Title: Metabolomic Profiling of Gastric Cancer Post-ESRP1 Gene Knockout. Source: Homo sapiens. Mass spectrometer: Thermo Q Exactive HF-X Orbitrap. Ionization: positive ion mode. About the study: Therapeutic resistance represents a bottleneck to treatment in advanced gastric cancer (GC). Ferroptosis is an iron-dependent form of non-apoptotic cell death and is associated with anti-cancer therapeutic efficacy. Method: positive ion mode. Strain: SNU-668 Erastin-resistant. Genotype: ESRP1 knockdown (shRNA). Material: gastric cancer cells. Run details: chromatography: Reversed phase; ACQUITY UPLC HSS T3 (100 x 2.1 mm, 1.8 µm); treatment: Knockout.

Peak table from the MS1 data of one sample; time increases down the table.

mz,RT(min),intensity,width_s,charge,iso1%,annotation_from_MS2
82.066,0.02,1.5e7,3,-,-,
121.122,0.02,2.6e7,1,-,-,
151.035,0.04,1.8e7,19,-,-,
84.081,0.05,1.8e8,5,1,6,
128.019,0.05,1.5e7,2,-,-,
128.019,0.10,1.7e7,3,-,-,
121.122,0.13,3.4e7,3,-,-,
80.050,0.14,2.7e7,3,-,-,
80.050,0.21,2.6e7,5,-,-,
84.081,0.21,1.5e8,8,1,0,
121.122,0.24,3.5e7,8,-,-,
128.019,0.25,2.1e7,14,-,-,
80.050,0.27,2.4e7,2,-,-,
84.081,0.32,1.4e8,4,1,0,
121.122,0.32,3.6e7,4,-,-,
80.050,0.36,2.3e7,5,-,-,
121.122,0.36,3.1e7,3,-,-,
128.019,0.38,4.2e7,2,-,-,
110.009,0.38,1.9e7,2,-,-,
151.035,0.39,6.2e7,2,1,3,
82.538,0.39,4.1e7,2,1,1,
94.045,0.39,1.4e7,2,-,-,
84.081,0.40,1.3e8,5,-,-,
128.019,0.40,1.0e8,2,1,3,
170.066,0.40,9.8e7,3,1,3,
82.538,0.40,5.5e7,2,1,1,
110.009,0.40,4.6e7,2,1,4,
147.050,0.40,3.9e7,3,1,4,
105.004,0.40,3.2e7,3,1,14,
189.097,0.40,2.8e7,3,1,3,
86.993,0.40,2.0e7,3,1,12,
100.025,0.40,1.9e7,3,1,13,
129.020,0.40,1.4e7,3,1,8,
147.113,0.42,7.9e7,2,1,7,
130.086,0.42,3.2e7,2,1,5,C6H12NO2+
146.165,0.43,4.9e7,2,1,7,spermidine; C7H19N3 [M+H]+
90.977,0.43,3.9e7,3,-,-,
226.951,0.43,2.6e7,2,1,3,
242.925,0.43,2.2e7,2,-,-,
158.964,0.43,1.5e7,3,-,-,
164.930,0.44,3.0e7,2,-,-,
142.948,0.44,2.4e7,8,-,-,
180.904,0.44,3.6e7,3,-,-,
196.878,0.44,2.0e7,3,-,-,
96.922,0.44,1.4e7,1,-,-,
112.896,0.45,4.2e7,2,-,-,
228.037,0.45,2.1e7,2,1,7,
197.101,0.45,2.0e7,2,1,7,Arginine; C6H14N4O2 [M+Na]+
188.176,0.46,8.3e7,2,1,10,N1-Acetylspermidine; C9H21N3O [M+H]+
280.092,0.46,4.5e7,3,1,9,Glycero-3-phosphocholine; C8H20NO6P [M+Na]+
296.066,0.46,4.0e7,3,1,9,C8H20NO6P [M+K]+
80.948,0.46,1.6e7,3,-,-,
206.055,0.46,1.7e8,3,1,5,
222.029,0.46,9.3e7,4,1,5,
175.119,0.47,1.7e8,4,1,7,Arginine; C6H14N4O2 [M+H]+
156.077,0.47,3.4e7,7,1,8,histidine; C6H9N3O2 [M+H]+
104.107,0.48,5.6e8,3,1,0,C5H14NO+
184.073,0.48,1.8e8,3,1,6,C7H15KNO2+
148.060,0.48,8.6e7,2,1,6,glutamic acid; C5H9NO4 [M+H]+
90.055,0.48,6.8e7,3,1,3,
120.066,0.48,4.2e7,2,1,4,C4H10NO3+
105.111,0.48,3.4e7,3,1,3,
258.110,0.48,3.2e7,3,1,10,
130.050,0.48,3.2e7,2,1,6,
147.076,0.48,3.0e7,3,1,4,Glutamine; C5H10N2O3 [M+H]+
84.045,0.48,1.9e7,2,1,6,
170.042,0.48,1.4e7,3,-,-,
162.112,0.49,1.6e8,1,1,8,C7H16NO3+
176.103,0.49,5.1e7,2,1,6,Citrulline; C6H13N3O3 [M+H]+
214.059,0.49,3.7e7,2,1,8,
118.086,0.49,3.4e7,3,-,-,
198.085,0.49,2.8e7,2,1,6,Citrulline; C6H13N3O3 [M+Na]+
159.076,0.49,2.6e7,2,1,6,
122.027,0.49,1.8e7,2,-,-,C3H7NO2S [M+H]+
118.061,0.49,1.6e7,2,-,-,
132.077,0.50,1.6e8,2,1,4,
116.071,0.51,3.8e8,2,1,6,
203.150,0.51,9.5e7,2,1,8,
146.117,0.51,3.8e7,3,1,7,C7H16NO2+
138.052,0.51,2.8e7,2,1,6,
70.066,0.51,2.5e7,2,-,-,
287.244,0.51,1.7e7,3,1,15,
72.081,0.52,2.0e7,1,-,-,
204.123,0.53,1.7e8,2,1,9,Acetylcarnitine; C9H18NO4 [M]+
90.056,0.53,2.7e7,4,-,-,
112.896,0.53,1.5e7,3,-,-,
104.107,0.54,3.0e8,4,1,0,C5H14NO+
175.002,0.54,5.6e7,7,1,5,
307.043,0.54,4.8e7,5,1,10,
150.058,0.54,2.9e7,2,-,-,Methionine; C5H11NO2S [M+H]+
291.069,0.54,2.1e7,6,1,8,
158.922,0.54,1.5e7,11,-,-,
150.058,0.57,1.0e8,2,-,-,Methionine; C5H11NO2S [M+H]+
72.081,0.57,6.8e7,4,1,6,
159.028,0.57,4.2e7,6,1,6,
106.050,0.57,1.6e7,5,-,-,
133.061,0.57,1.5e7,4,1,6,
121.122,0.57,1.5e7,3,-,-,
118.086,0.58,2.5e8,5,1,6,
84.081,0.58,1.1e8,4,-,-,
137.046,0.59,2.0e8,4,1,6,
182.081,0.59,5.3e7,4,1,10,C9H12NO3+
308.090,0.59,2.7e7,4,-,-,
98.984,0.59,1.9e7,10,-,-,H4O4P+
150.058,0.60,1.5e8,3,-,-,Methionine; C5H11NO2S [M+H]+
72.081,0.60,6.5e7,3,1,6,
84.081,0.63,1.1e8,8,-,-,
121.122,0.68,3.6e7,10,-,-,
118.086,0.71,1.5e8,4,-,-,
72.081,0.71,4.1e7,4,-,-,
159.014,0.71,1.4e7,10,1,14,
98.984,0.74,1.6e7,9,-,-,H4O4P+
150.058,0.75,2.0e8,6,1,6,
204.123,0.75,7.9e7,3,1,10,Acetylcarnitine; C9H18NO4 [M]+
133.032,0.76,4.7e7,6,1,6,C5H9O2S+
308.090,0.78,6.3e7,6,1,11,
121.122,0.78,2.8e7,2,-,-,
80.050,0.78,1.6e7,14,-,-,
123.055,0.78,1.3e8,2,-,-,Nicotinamide; C6H6N2O [M+H]+
123.055,0.82,1.4e8,2,1,0,Nicotinamide; C6H6N2O [M+H]+
121.122,0.83,2.4e7,4,-,-,
80.050,0.84,1.8e7,4,-,-,
84.081,0.85,1.2e8,5,-,-,
84.081,0.87,1.2e8,4,-,-,
80.050,0.88,1.9e7,4,-,-,
137.046,0.89,4.8e8,9,1,6,
175.001,0.89,5.1e7,16,1,5,
159.028,0.89,5.1e7,10,1,6,
138.049,0.91,1.9e7,2,1,3,
80.050,0.93,1.9e7,4,-,-,
84.081,0.94,1.2e8,7,1,6,
86.097,0.95,1.2e8,8,-,-,
153.040,0.99,2.6e7,8,-,-,
121.122,1.00,2.0e7,4,-,-,
86.097,1.02,1.6e8,2,-,-,
136.076,1.03,3.2e7,7,-,-,C8H10NO+
136.076,1.06,4.3e7,3,1,9,C8H10NO+
165.054,1.06,3.4e7,7,1,10,
182.081,1.07,1.7e8,8,1,9,C9H12NO3+
123.044,1.07,2.0e7,8,1,10,
132.102,1.08,7.9e8,11,1,7,C6H14NO2+
84.081,1.08,1.2e8,7,-,-,
87.100,1.08,1.4e7,2,-,-,
86.097,1.10,2.2e8,6,1,6,
121.122,1.12,1.7e7,9,-,-,
84.081,1.13,8.9e7,3,1,6,
86.097,1.16,1.8e8,4,-,-,
132.102,1.18,7.6e8,3,1,7,C6H14NO2+
84.081,1.20,9.2e7,2,-,-,
80.050,1.24,1.6e7,3,-,-,
121.122,1.27,2.0e7,7,-,-,
84.081,1.28,1.0e8,6,-,-,
121.122,1.30,1.9e7,3,-,-,
80.050,1.30,1.7e7,3,-,-,
137.046,1.34,3.1e8,3,1,0,
269.087,1.34,5.4e7,3,1,11,C10H12N4O5 [M+H]+
218.138,1.34,2.2e7,2,1,11,
138.049,1.34,1.8e7,3,1,4,
189.123,1.34,1.7e7,3,1,9,
84.081,1.35,9.9e7,4,-,-,
291.069,1.35,3.6e7,4,1,11,
307.043,1.35,4.5e7,8,1,11,
84.081,1.36,9.3e7,2,-,-,
121.122,1.39,3.1e7,6,-,-,
80.050,1.39,1.8e7,7,-,-,
84.081,1.44,1.0e8,7,-,-,
84.081,1.50,9.7e7,3,-,-,
125.112,1.50,2.3e7,4,-,-,
80.050,1.52,1.9e7,7,-,-,
121.122,1.56,3.4e7,11,-,-,
125.112,1.57,1.0e8,3,-,-,
120.081,1.57,6.9e7,7,-,-,C8H10N+
125.112,1.62,2.3e8,3,-,-,
84.081,1.64,1.1e8,12,-,-,
171.117,1.65,4.8e8,8,1,10,
125.112,1.65,2.4e8,3,1,8,
124.106,1.65,3.1e7,6,1,5,
107.080,1.65,1.7e7,8,1,9,
128.019,1.66,1.4e7,3,-,-,
120.081,1.67,4.0e8,4,-,-,C8H10N+
121.122,1.68,3.2e7,4,-,-,
126.115,1.69,1.5e7,4,-,-,
166.086,1.70,7.7e8,10,1,10,C9H12NO2+
120.081,1.70,4.5e8,4,1,9,C8H10N+
103.054,1.70,5.7e7,10,1,8,
121.123,1.73,2.8e7,4,-,-,
80.050,1.74,1.8e7,4,-,-,
121.084,1.75,2.9e7,2,-,-,
80.050,1.80,1.9e7,4,-,-,
128.019,1.81,1.8e7,10,-,-,
125.112,1.83,2.5e7,4,-,-,
84.081,1.85,9.7e7,3,-,-,
84.081,1.88,1.0e8,2,-,-,
121.122,1.88,3.0e7,4,-,-,
80.050,1.90,1.9e7,3,-,-,
128.019,1.94,1.9e7,8,-,-,
80.050,1.95,2.0e7,3,-,-,
121.122,1.96,3.0e7,4,-,-,
80.050,2.01,1.9e7,6,-,-,
84.081,2.06,1.0e8,2,-,-,
84.081,2.15,1.2e8,8,1,0,
128.019,2.15,1.9e7,11,-,-,
80.050,2.16,2.0e7,6,-,-,
128.019,2.18,1.8e7,3,-,-,
82.538,2.21,2.1e7,9,-,-,
80.050,2.22,2.1e7,3,-,-,
137.046,2.22,3.5e7,17,-,-,
84.081,2.25,1.3e8,2,-,-,
82.538,2.26,2.5e7,4,-,-,
80.050,2.26,2.1e7,2,-,-,
128.019,2.26,1.8e7,7,-,-,
84.081,2.29,1.3e8,3,-,-,
121.122,2.29,1.7e7,2,-,-,
137.046,2.32,2.9e7,3,-,-,
84.081,2.33,1.4e8,2,-,-,
151.035,2.33,1.6e7,22,-,-,
82.538,2.34,3.0e7,6,-,-,
80.050,2.34,2.3e7,6,-,-,
80.050,2.37,2.1e7,2,-,-,
84.081,2.39,1.4e8,2,1,0,
94.045,2.39,1.6e7,10,-,-,
232.154,2.40,1.1e8,6,1,11,C11H22NO4+
84.081,2.41,1.4e8,2,-,-,
82.538,2.43,3.0e7,4,-,-,
132.102,2.43,2.0e7,41,-,-,C6H14NO2+
220.118,2.44,1.9e7,3,1,9,pantothenic acid; C9H17NO5 [M+H]+
223.107,2.44,1.8e7,3,1,10,
121.122,2.44,1.7e7,6,-,-,
82.538,2.45,2.7e7,3,-,-,
84.081,2.47,1.5e8,4,-,-,
82.538,2.48,3.1e7,5,-,-,
247.128,2.49,3.9e7,5,1,10,aspartylleucine; C10H18N2O5 [M+H]+
80.050,2.50,2.4e7,8,-,-,
128.019,2.50,1.7e7,4,-,-,
121.122,2.51,2.2e7,4,-,-,
137.046,2.52,2.3e7,16,-,-,
128.019,2.55,1.8e7,7,-,-,
80.050,2.56,2.4e7,3,-,-,
82.066,2.56,1.4e7,4,-,-,
417.245,2.57,1.7e7,3,1,19,C17H33N6O6+
84.081,2.58,1.6e8,7,-,-,
94.045,2.58,1.6e7,6,-,-,
121.122,2.58,2.3e7,7,-,-,
82.538,2.62,3.0e7,6,-,-,
80.050,2.62,2.6e7,5,-,-,
121.122,2.65,2.4e7,2,-,-,
82.066,2.65,1.6e7,5,-,-,
82.538,2.66,3.2e7,5,-,-,
128.019,2.67,2.2e7,13,-,-,
80.050,2.68,2.6e7,2,-,-,
118.065,2.69,1.9e7,2,-,-,C8H8N+
188.070,2.70,2.7e8,4,1,13,
205.097,2.70,2.3e8,4,1,12,C11H13N2O2+
146.060,2.70,2.4e7,4,1,9,
144.081,2.70,1.7e7,4,1,11,
84.081,2.71,1.8e8,5,-,-,
156.039,2.71,1.1e8,1,-,-,
91.055,2.72,3.0e7,2,1,9,
298.096,2.73,1.8e7,3,-,-,5'-methylthioadenosine; C11H15N5O3S [M+H]+
119.073,2.73,6.7e7,2,1,10,
200.047,2.74,3.3e9,4,1,10,
154.042,2.74,1.4e9,4,1,9,C8H9ClN+
91.055,2.74,3.7e7,3,1,7,
202.040,2.74,2.0e7,4,1,24,
118.065,2.75,1.3e8,4,1,9,C8H8N+
141.010,2.75,3.0e7,4,1,11,C7H6ClO+
117.057,2.75,2.3e7,4,1,14,
137.015,2.75,1.5e7,5,1,14,C8H6Cl+
201.045,2.75,1.4e7,3,-,-,
82.537,2.76,2.8e7,4,-,-,
84.081,2.78,2.1e8,6,-,-,
121.122,2.78,2.7e7,9,-,-,
82.066,2.78,1.6e7,7,-,-,
118.065,2.79,7.2e7,4,-,-,C8H8N+
128.019,2.80,1.9e7,2,-,-,
84.081,2.83,2.1e8,2,-,-,
94.046,2.83,2.1e7,3,-,-,
121.122,2.83,3.2e7,5,-,-,
94.045,2.86,2.1e7,3,1,10,
227.175,2.86,3.7e7,13,-,-,C12H23N2O2+
84.081,2.87,2.0e8,1,-,-,
128.019,2.90,2.3e7,7,-,-,
84.081,2.94,2.1e8,8,-,-,
82.538,2.94,4.3e7,10,1,2,
94.045,2.94,2.3e7,6,-,-,
82.066,2.94,2.0e7,14,-,-,
84.081,3.01,2.1e8,5,-,-,
94.045,3.01,2.6e7,2,-,-,
82.538,3.01,4.0e7,4,-,-,
121.122,3.01,2.9e7,8,-,-,
114.091,3.02,1.9e8,18,1,7,
84.081,3.05,2.0e8,8,-,-,
121.122,3.05,3.2e7,2,-,-,
82.066,3.07,1.7e7,8,-,-,
128.019,3.08,2.4e7,13,-,-,
121.122,3.12,3.0e7,10,-,-,
94.045,3.12,3.1e7,7,-,-,
154.042,3.15,2.3e7,7,-,-,C8H9ClN+
110.009,3.15,1.4e7,5,-,-,
82.538,3.16,4.4e7,7,1,1,
82.066,3.17,1.9e7,6,-,-,
84.081,3.18,2.1e8,7,-,-,
94.045,3.18,2.9e7,3,-,-,
151.035,3.19,3.8e7,28,-,-,
128.019,3.19,2.2e7,3,-,-,
82.538,3.21,4.5e7,5,-,-,
128.019,3.22,2.4e7,2,-,-,
110.009,3.26,1.4e7,5,-,-,
82.066,3.27,1.7e7,3,-,-,
94.045,3.28,3.3e7,3,1,3,
80.050,3.30,3.0e7,15,-,-,
128.019,3.30,2.4e7,6,-,-,
110.009,3.32,1.5e7,3,-,-,
82.538,3.33,4.8e7,6,-,-,
84.081,3.40,2.1e8,6,-,-,
151.035,3.40,4.6e7,16,-,-,
110.009,3.41,1.4e7,4,-,-,
82.538,3.44,4.7e7,7,-,-,
128.019,3.44,2.5e7,9,-,-,
82.066,3.47,1.8e7,4,-,-,
84.081,3.48,2.2e8,7,-,-,
110.009,3.48,1.5e7,4,-,-,
121.122,3.48,2.9e7,6,1,9,
128.019,3.49,2.6e7,3,-,-,
94.045,3.50,4.4e7,15,-,-,
151.035,3.51,5.1e7,4,-,-,
82.066,3.51,1.8e7,3,-,-,
340.259,3.53,1.5e8,6,1,19,
80.050,3.54,2.9e7,8,-,-,
362.241,3.54,1.6e7,6,1,19,
82.538,3.55,5.6e7,8,-,-,
128.019,3.55,2.7e7,3,-,-,
110.009,3.55,1.6e7,10,-,-,
80.050,3.58,2.9e7,8,-,-,
94.045,3.59,4.2e7,4,-,-,
82.066,3.62,1.9e7,5,-,-,
84.081,3.62,2.3e8,15,1,0,
94.045,3.62,4.7e7,3,-,-,
121.122,3.62,3.2e7,6,-,-,
128.019,3.62,2.6e7,5,-,-,
151.035,3.64,5.6e7,12,-,-,
82.538,3.67,6.2e7,7,-,-,
94.045,3.67,4.9e7,5,1,2,
128.019,3.67,2.7e7,3,-,-,
73.532,3.68,1.4e7,9,-,-,
80.050,3.69,2.8e7,2,-,-,
82.066,3.69,1.9e7,4,-,-,
121.122,3.72,2.7e7,2,-,-,
128.019,3.72,2.5e7,2,-,-,
82.066,3.73,1.7e7,2,-,-,
84.081,3.76,2.3e8,5,-,-,
94.045,3.76,5.3e7,7,-,-,
121.122,3.76,2.7e7,4,-,-,
82.066,3.76,1.8e7,4,-,-,
73.532,3.76,1.5e7,4,-,-,
151.035,3.78,5.9e7,3,-,-,
80.050,3.78,2.9e7,7,-,-,
110.009,3.78,1.7e7,7,-,-,
128.019,3.79,2.6e7,6,-,-,
73.532,3.81,1.6e7,4,-,-,
82.538,3.84,5.6e7,5,-,-,
151.035,3.84,5.5e7,3,-,-,
82.066,3.84,1.9e7,2,-,-,
84.081,3.84,2.3e8,7,1,0,
80.050,3.85,2.7e7,6,-,-,
82.538,3.87,6.7e7,6,-,-,
73.532,3.87,1.8e7,5,-,-,
110.009,3.87,1.7e7,2,-,-,
82.066,3.87,1.8e7,4,-,-,
137.046,3.91,1.6e7,37,-,-,
121.122,3.92,2.8e7,2,-,-,
110.009,3.92,1.7e7,4,-,-,
128.019,3.93,2.7e7,2,-,-,
84.081,3.96,2.3e8,3,-,-,
151.035,3.96,6.2e7,8,-,-,
121.122,3.96,2.9e7,3,-,-,
73.532,3.96,1.7e7,10,-,-,
128.019,3.97,2.6e7,3,-,-,
82.538,3.98,6.0e7,4,-,-,
110.009,3.99,1.8e7,6,-,-,
102.128,3.99,1.6e7,23,-,-,
260.185,4.01,1.7e7,4,1,14,
94.045,4.01,5.8e7,11,-,-,
121.122,4.01,2.7e7,3,-,-,
82.066,4.01,1.8e7,7,-,-,
84.081,4.02,2.4e8,5,-,-,
128.019,4.02,2.7e7,2,-,-,
121.122,4.05,2.6e7,3,-,-,
151.035,4.05,6.4e7,7,-,-,
94.045,4.05,5.7e7,3,-,-,
82.066,4.05,1.9e7,2,-,-,
102.128,4.05,1.7e7,6,-,-,
110.009,4.09,1.9e7,3,-,-,
82.066,4.11,1.9e7,11,-,-,
453.342,4.12,1.1e8,4,1,24,C24H45N4O4+
151.035,4.12,6.5e7,2,-,-,
84.081,4.12,2.5e8,7,1,0,
121.122,4.12,2.9e7,3,-,-,
94.045,4.16,6.5e7,8,-,-,
73.532,4.16,1.9e7,6,-,-,
